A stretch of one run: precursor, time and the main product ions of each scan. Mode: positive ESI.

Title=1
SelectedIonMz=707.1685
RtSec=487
mz|intensity
707.1685|100
432.0916|1
431.0921|3
430.0890|2
429.0894|1
373.0970|2
362.0244|2
361.0295|4
360.0313|3
359.0307|5
358.0658|2
357.0682|13
356.0687|5
355.0692|9
343.0120|2
341.0205|2
301.0598|4
300.0616|2
299.0607|5
287.0089|3
286.0080|2
285.0095|4
267.0003|1
226.0541|1
225.0577|2
224.0642|2
223.0631|6
167.0553|1

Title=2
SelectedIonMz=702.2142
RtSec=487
mz|intensity
445.1188|9
431.0855|8
430.0882|10
429.0854|24
373.0935|13
372.1034|10
371.1004|37
361.0250|8
360.0291|19
359.0287|43
357.0684|17
356.0692|41
355.0701|100
341.0150|18
301.0598|11
300.0641|18
299.0619|47
297.0820|18
286.0114|9
285.0086|29
281.0504|13
267.0034|8
225.0409|18
224.0656|11
223.0635|44
167.0533|11
149.0451|7
73.0477|7

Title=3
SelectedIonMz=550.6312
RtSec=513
mz|intensity
550.6292|100
548.5269|5
547.3958|7
341.0224|5
298.3414|10
271.1167|6

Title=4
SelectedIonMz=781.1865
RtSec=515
mz|intensity
781.1887|100
431.0922|8
430.0891|5
429.0912|3
415.0403|2
373.1010|4
372.0898|3
371.1035|8
361.0317|3
360.0232|4
359.0325|6
358.0699|5
357.0687|15
356.0704|15
355.0696|20
342.0107|3
341.0217|2
301.0598|7
300.0590|5
299.0626|9
286.0084|4
285.0128|4
281.0483|4
268.9930|2
266.9966|3
224.0675|3
223.0649|10
149.0435|2

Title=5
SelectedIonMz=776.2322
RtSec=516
mz|intensity
445.1204|13
431.0849|9
430.0909|13
429.0891|26
415.0379|6
373.0942|8
372.1014|12
371.1003|43
361.0249|7
360.0295|15
359.0285|34
357.0682|22
356.0700|39
355.0698|100
341.0179|10
300.0635|12
299.0628|47
297.0836|13
286.0102|6
285.0079|20
281.0506|22
266.9995|11
225.0440|12
224.0639|9
223.0635|34
167.0549|7
149.0457|9
73.0468|7

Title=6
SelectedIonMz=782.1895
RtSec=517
mz|intensity
782.1879|100
446.1281|2
432.0877|2
431.0869|3
373.0991|3
372.0977|2
371.1003|3
362.0218|2
361.0274|6
360.0268|6
359.0704|2
359.0297|4
358.0689|8
357.0677|12
356.0710|9
355.0716|8
343.0204|2
342.0178|2
301.0617|4
300.0630|4
299.0625|6
286.0081|2
283.0451|2
282.0537|2
281.0514|2
225.0608|3
224.0650|5
223.0625|3

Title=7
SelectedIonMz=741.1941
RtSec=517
mz|intensity
503.1141|7
429.0875|8
417.0275|9
416.0369|10
415.0351|25
361.0262|16
360.0300|26
359.0300|52
357.0667|7
355.0674|21
344.9748|10
342.0175|6
341.0194|24
326.9686|8
301.0592|10
300.0636|24
299.0618|100
285.0092|18
282.0521|10
281.0514|41
240.0976|8
239.0953|35
225.0428|29
222.0856|7
221.0848|13
167.0558|33
149.0450|29
147.0669|26

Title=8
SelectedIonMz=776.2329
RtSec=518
mz|intensity
447.1157|5
445.1185|10
431.0852|9
430.0897|7
429.0894|25
373.0884|6
372.1007|12
371.1001|25
361.0239|6
360.0262|13
359.0287|41
358.0660|6
357.0685|29
356.0701|43
355.0705|100
341.0182|14
301.0582|7
300.0611|10
299.0617|48
297.0811|11
287.0073|6
285.0091|22
281.0496|21
266.9972|9
225.0435|8
223.0630|25
167.0555|6
149.0442|9

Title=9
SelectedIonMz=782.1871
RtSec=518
mz|intensity
782.1879|100
448.1183|3
433.0912|3
431.0848|4
417.0370|3
375.0853|3
374.0977|7
372.1020|4
371.0971|3
361.0299|5
360.0217|3
359.0274|4
358.0659|11
357.0696|16
356.0722|7
355.0682|5
302.0625|3
301.0608|6
299.0616|5
287.0012|3
225.0588|6
224.0656|3
223.0657|8

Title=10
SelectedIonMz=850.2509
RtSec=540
mz|intensity
447.1208|9
445.1210|16
431.0887|9
430.0846|6
429.0880|29
415.0333|9
373.0965|11
372.1009|14
371.1029|35
360.0359|9
359.0292|35
357.0676|19
356.0698|39
355.0717|100
342.0226|5
341.0175|10
300.0622|13
299.0609|30
297.0812|13
286.0143|7
285.0113|11
281.0536|13
225.0443|8
224.0624|6
223.0633|29
167.0546|7
149.0444|8
73.0468|5

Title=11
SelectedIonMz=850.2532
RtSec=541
mz|intensity
446.1242|5
445.1187|11
431.0866|5
430.0914|6
429.0892|25
373.0992|8
372.1020|14
371.1010|40
361.0256|7
360.0302|10
359.0302|23
358.0691|4
357.0696|21
356.0707|34
355.0699|100
341.0166|8
300.0624|7
299.0617|25
297.0823|8
285.0098|16
281.0520|13
225.0419|6
224.0667|4
223.0642|22
149.0455|7

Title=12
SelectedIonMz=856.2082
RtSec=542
mz|intensity
856.2065|100
447.1157|5
432.0893|7
431.0883|10
430.0927|5
429.0888|5
374.0953|6
373.0935|9
372.0997|9
361.0237|13
360.0272|9
359.0650|8
359.0308|12
358.0721|17
357.0700|41
356.0681|23
355.0697|23
301.0557|6
300.0618|10
299.0598|16
287.0100|6
285.0098|9
283.0503|6
282.0504|7
225.0606|9
224.0612|7
223.0661|5
190.9021|5

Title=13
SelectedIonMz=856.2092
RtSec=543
mz|intensity
856.2086|100
599.5024|6
431.0804|9
429.0957|7
374.1002|6
373.0999|12
372.1074|6
371.1051|9
361.0246|12
360.0227|7
359.0321|6
358.0725|12
357.0683|37
356.0677|16
355.0732|19
351.1896|6
344.0255|5
343.0133|6
342.0224|6
301.0678|9
300.0648|8
299.0639|13
287.0088|11
286.0091|9
282.8370|6
223.0636|11
190.9013|12
123.0424|7

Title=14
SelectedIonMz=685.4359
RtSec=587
mz|intensity
685.4349|100
683.5677|5
293.1720|4
184.8905|7
123.0452|4

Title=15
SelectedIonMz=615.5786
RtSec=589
mz|intensity
615.5784|100
613.5498|35
613.3330|5
331.1976|6
237.1117|6
181.0806|6
80.9482|10

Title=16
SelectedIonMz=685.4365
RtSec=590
mz|intensity
685.4352|100
311.1449|1

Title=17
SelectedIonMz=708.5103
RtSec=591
mz|intensity
706.5299|4
665.4553|14
664.4559|42
663.4551|94
608.3934|43
607.3917|86
553.3310|4
552.3318|41
551.3267|97
551.2286|4
496.2674|29
495.2680|100
440.2049|11
439.2071|17
267.1264|5
251.1240|4
197.0802|4
193.0828|7

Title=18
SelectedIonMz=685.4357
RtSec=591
mz|intensity
685.4353|100

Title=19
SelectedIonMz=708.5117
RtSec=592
mz|intensity
665.4578|9
664.4586|34
663.4530|64
609.3937|8
608.3964|42
607.3916|90
553.3337|8
552.3339|36
551.3292|100
496.2679|24
495.2674|66
440.2119|7
439.2034|18

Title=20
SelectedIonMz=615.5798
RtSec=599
mz|intensity
615.5795|100
613.5543|19
613.3364|4
323.1462|4
205.0421|6
204.0623|5
195.0969|5
176.0673|7
175.0333|5
162.0145|5
161.0210|5
158.9635|5
132.9863|6
80.9486|5

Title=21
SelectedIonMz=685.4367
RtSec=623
mz|intensity
685.4355|100
683.6482|2
311.1483|2
226.9505|2
190.0082|1
176.0646|2
158.9636|2
135.0021|1
132.9876|2

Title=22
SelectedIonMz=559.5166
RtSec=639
mz|intensity
559.5176|100
557.4224|5
311.1576|4
287.1679|5
226.9510|5
225.0400|6
218.9191|7
216.9240|7
211.0974|5
205.0449|4
204.0600|8
184.9810|6
181.0835|5
158.9626|6
132.9871|7
120.9871|6
90.9767|12
80.9453|6

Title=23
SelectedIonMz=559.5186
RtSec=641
mz|intensity
559.5199|100
557.4958|7
343.2157|4
289.1474|5
285.1215|5
226.9525|10
217.0753|6
216.9233|9
184.9795|5
179.0657|6
176.0639|6
173.0175|5
158.9650|11
156.9854|8
135.0036|13
132.9875|6
90.9762|11
82.9458|5

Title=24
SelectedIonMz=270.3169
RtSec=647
mz|intensity
270.3165|100
254.2433|5
230.1403|5
187.2273|7
186.2213|14
184.2034|7
148.0891|13
135.0039|16
102.1267|6

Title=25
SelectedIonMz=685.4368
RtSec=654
mz|intensity
685.4359|100
226.9481|6
216.9214|5
205.0467|4
184.9805|4
90.9784|4

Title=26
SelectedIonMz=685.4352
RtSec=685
mz|intensity
685.4351|100
683.6318|16
430.9682|7
343.2220|5
317.2054|8
231.0607|6
226.9539|9
205.0451|6
181.0825|7
175.0329|7
158.9621|8
156.9859|6
134.0209|6

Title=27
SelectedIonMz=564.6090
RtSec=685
mz|intensity
564.6062|100
562.5355|12
562.3732|5
562.1318|5
561.5215|5
561.3828|7
310.3082|27
309.3195|6
298.3488|6
282.2778|9
226.9520|27
203.0292|8
188.0269|8
177.0144|6
176.0655|6
158.9633|33
156.9863|9
135.0033|8
118.9719|5
90.9764|13

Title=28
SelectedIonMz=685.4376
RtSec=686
mz|intensity
685.4346|100
683.6324|9
385.1931|8
345.1602|4
176.0649|4
175.0350|11
161.0134|5
132.9887|4
90.9757|8

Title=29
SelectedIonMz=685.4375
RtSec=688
mz|intensity
685.4338|100
683.6269|20
683.4193|8
364.1428|5
226.9507|9
211.0942|4
205.0834|5
175.0331|10
174.9994|6
158.9633|8
147.0035|4
132.9879|6
90.9788|5

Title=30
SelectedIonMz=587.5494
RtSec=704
mz|intensity
587.5485|100
585.4848|5
585.4429|5
449.2198|4
381.1883|5
380.9861|4
265.1055|4
237.1115|5
231.0617|5
226.9505|9
223.0977|4
205.0468|5
195.1042|4
176.0650|5
158.9630|9
153.0499|4
90.9728|5

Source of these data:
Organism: Homo sapiens
MS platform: maXis
Run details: clinical group: AIDS; method: C18 reverse phase, positive ESI, Bruker maXis Impact HD; material: blood plasma; extract: ethanol-water (9:1)
Project: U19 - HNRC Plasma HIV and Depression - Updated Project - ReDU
